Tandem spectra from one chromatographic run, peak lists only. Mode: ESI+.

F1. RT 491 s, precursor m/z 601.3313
601.3316/100, 315.1085/42, 259.0436/18, 527.2567/18, 545.2674/18, 179.0746/15, 499.2597/13, 471.1921/11, 599.4697/8, 316.1125/6, 546.2695/6, 528.2598/5, 501.2746/5, 443.1974/5, 177.0350/4, 500.2654/3, 472.1945/3, 445.2139/2

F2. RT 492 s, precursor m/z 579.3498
263.0048/100, 180.9960/44, 235.0093/36, 244.9942/17, 319.0699/16, 264.0081/12, 237.0604/10, 162.9846/9, 199.0081/8, 219.0126/8, 449.2069/8, 216.9965/7, 393.1445/6, 152.9997/6, 293.1259/5, 291.0719/5, 375.1344/5, 281.0156/4

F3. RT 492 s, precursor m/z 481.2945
481.2939/100, 425.2291/9, 479.3544/9, 479.3129/6, 479.2751/3, 218.1411/2

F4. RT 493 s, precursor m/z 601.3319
601.3322/100, 315.1086/44, 545.2677/18, 259.0439/18, 527.2567/16, 179.0745/14, 499.2606/12, 471.1917/11, 316.1116/6, 528.2597/5, 546.2695/5, 501.2755/5, 443.1965/4, 500.2644/3, 177.0353/3, 472.1961/2, 599.4705/2, 445.2115/2

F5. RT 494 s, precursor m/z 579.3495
263.0049/100, 180.9966/49, 235.0085/41, 244.9934/19, 319.0685/15, 264.0078/10, 237.0615/9, 153.0005/9, 219.0128/9, 199.0080/8, 162.9850/7, 216.9970/7, 449.2087/6, 281.0156/4, 375.1347/4, 393.1478/4, 291.0739/4, 236.0114/3

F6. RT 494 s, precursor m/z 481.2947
481.2945/100, 479.2799/24, 423.2135/12, 479.3571/11, 425.2260/8, 426.2288/3, 367.1509/3, 424.2139/3

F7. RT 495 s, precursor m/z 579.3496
263.0051/100, 180.9968/47, 235.0090/33, 244.9934/18, 319.0690/13, 264.0077/9, 199.0076/9, 216.9971/8, 219.0142/8, 153.0002/8, 162.9848/8, 237.0617/7, 449.2083/7, 375.1349/5, 281.0150/5, 393.1443/5, 191.0181/5, 576.4095/4

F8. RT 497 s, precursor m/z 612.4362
612.4359/100, 609.4302/5, 609.9253/2, 117.0951/2, 609.3669/2, 269.1503/1, 610.4359/1, 610.3735/1, 609.8696/1, 315.1084/1, 365.1525/1, 531.3784/1, 317.1814/1, 561.2615/1, 233.1821/1, 389.1862/1, 431.1246/1, 157.1069/1

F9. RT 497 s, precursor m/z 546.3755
546.3751/100, 337.1174/32, 543.4055/11, 338.1202/7, 233.0858/6, 544.4011/6, 279.1284/4, 471.3787/4, 544.3562/4, 101.0637/3, 491.3356/3, 543.3583/3, 516.3705/3, 489.2367/3, 544.6941/3, 543.8827/2, 471.2279/2

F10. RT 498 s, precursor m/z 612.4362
612.4356/100, 609.4283/2, 609.9300/2, 317.1852/2, 315.1060/1, 609.3671/1, 610.4297/1, 609.8712/1, 269.1461/1, 117.0954/1, 179.0764/1, 267.1691/1, 389.2698/1, 610.3616/1

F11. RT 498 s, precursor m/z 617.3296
617.3336/100, 613.9410/32, 315.1083/23, 615.4539/17, 614.4455/16, 540.0250/13, 269.1464/13, 259.0434/11, 389.1859/8, 613.4428/8, 561.2609/8, 478.0090/8, 179.0749/7, 487.1887/6, 331.1031/6, 558.0343/5, 351.1544/5, 275.0378/5

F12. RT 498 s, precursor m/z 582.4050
582.4055/100, 579.4014/7, 267.1717/6, 263.0082/5, 337.1169/5, 535.3203/5, 580.3870/4, 533.3710/4, 532.3622/4, 532.8637/3, 533.8715/3, 579.8920/3, 496.3478/3, 580.8819/2, 180.9970/2

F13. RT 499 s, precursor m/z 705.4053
705.4064/100, 365.1498/31, 703.5203/11, 702.5015/9, 366.1595/4, 337.1215/3, 701.4985/2, 702.9614/2, 703.3501/2, 680.4353/2, 672.4532/1, 233.0828/1

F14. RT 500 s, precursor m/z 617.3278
617.3295/100, 613.9401/45, 315.1082/27, 269.1448/25, 614.4456/21, 389.1845/12, 259.0448/11, 179.0757/11, 615.4480/11, 561.2642/11, 540.0210/9, 613.4418/8, 543.2480/7, 331.1071/7, 275.0399/7, 333.1187/5, 317.1852/5, 558.0317/5

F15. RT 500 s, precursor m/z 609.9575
607.4402/100, 608.4266/75, 447.3079/54, 175.1411/54, 117.0981/47, 563.4002/47, 607.3629/45, 606.8667/35, 157.1087/33, 606.3541/33, 505.3509/33, 233.1853/29, 429.3002/29, 313.2099/28, 283.2712/25

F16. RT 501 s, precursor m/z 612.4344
612.4352/100, 609.4249/1, 609.3537/1, 117.0951/1, 609.9284/1, 315.1082/1, 269.1442/1, 447.3072/1, 175.1398/1, 610.3527/1, 505.3501/1

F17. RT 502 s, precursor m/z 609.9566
607.4289/100, 117.0955/96, 389.2635/85, 606.4157/79, 606.9176/75, 608.4255/67, 175.1344/51, 265.1300/47, 606.8506/47, 233.1817/43, 563.4020/42, 505.3474/41, 209.0636/40, 417.2554/35, 331.2193/35, 607.3510/32, 267.1694/30, 371.2478/28

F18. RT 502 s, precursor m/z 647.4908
647.4915/100, 337.1162/98, 612.4386/20, 612.9362/11, 338.1178/8, 645.4550/5, 613.4377/4, 645.3680/3, 519.2735/3, 621.4122/2

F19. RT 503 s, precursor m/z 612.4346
612.4348/100, 609.4329/1, 315.1075/1, 389.2641/1, 447.3101/1, 610.4370/1, 609.9291/1, 609.3592/1, 269.1442/1, 505.3543/1

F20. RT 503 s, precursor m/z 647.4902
647.4909/100, 337.1161/50, 612.4341/11, 338.1215/6, 612.9359/5, 645.4667/4, 613.4390/2, 644.4655/2, 644.4121/1

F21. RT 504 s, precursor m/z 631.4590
628.4320/100, 628.9316/62, 631.4592/43, 629.4343/39, 629.9332/10, 627.9425/7, 628.3716/7, 117.0978/5, 563.3901/5, 175.1362/4, 389.2680/3, 447.3081/3, 365.1378/3, 505.3036/3, 226.9597/3, 311.0180/3, 506.3615/3, 288.9342/3

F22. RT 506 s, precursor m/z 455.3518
455.3489/100, 452.3332/6, 437.3606/5, 453.3593/4, 453.3259/3, 407.3471/3, 159.1249/3, 438.3561/3

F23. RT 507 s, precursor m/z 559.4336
559.4357/100, 519.3220/4, 557.4191/1, 520.3274/1, 557.3576/1, 235.1387/1, 347.2697/1, 515.3213/1

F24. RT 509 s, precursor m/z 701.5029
701.5042/100, 699.4949/2, 699.4722/2, 365.1466/1, 698.5110/1, 698.4152/1, 697.9247/1, 310.2921/1

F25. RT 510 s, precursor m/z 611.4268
611.4263/100, 309.2898/6, 609.3619/5, 608.4153/5, 609.9211/3, 609.4332/3, 561.3868/2, 575.3995/2, 267.1661/2, 609.8635/2, 608.9376/2, 317.1810/2, 310.2941/2, 562.3775/1, 115.0765/1, 173.1236/1, 445.2993/1, 545.3644/1

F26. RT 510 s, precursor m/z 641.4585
641.4569/100, 325.2083/3, 639.4380/2, 337.1161/2, 638.4377/2, 175.1348/1, 638.9349/1, 305.1704/1, 447.3071/1, 338.1200/1, 559.4304/1, 639.8698/1, 621.4365/1, 505.3599/1

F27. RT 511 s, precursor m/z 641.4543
641.4555/100, 325.2109/3, 337.1137/2, 639.4493/1, 638.4322/1, 305.1659/1, 175.1401/1, 326.2087/1, 338.1171/1

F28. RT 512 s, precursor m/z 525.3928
525.3928/100, 523.3779/53, 211.1031/9, 313.2815/6, 522.3627/4, 522.4073/3, 523.3029/2

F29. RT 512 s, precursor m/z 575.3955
575.3960/100, 573.4484/40, 337.1140/21, 365.1446/12, 261.1216/11, 338.1198/8, 572.4348/8, 573.3290/4, 366.1518/4, 406.2303/3, 572.3840/3, 262.1205/3, 545.3802/3

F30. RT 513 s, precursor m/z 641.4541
641.4544/100, 337.1135/1, 325.2101/1, 639.4404/1, 175.1383/1, 117.0935/1, 305.1673/1, 447.3077/1

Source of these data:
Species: Homo sapiens
Mass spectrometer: impact
Study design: Untargeted LC-MS/MS metabolomics of human urine and stool samples from people with type 1 diabetes and non-diabetic controls, with normal or overweight status. The design supports comparing disease groups and body-weight groups.
Run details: method: C18 RP-UHPLC, positive mode, Bruker Maxis Impact; material: Urine
Dataset: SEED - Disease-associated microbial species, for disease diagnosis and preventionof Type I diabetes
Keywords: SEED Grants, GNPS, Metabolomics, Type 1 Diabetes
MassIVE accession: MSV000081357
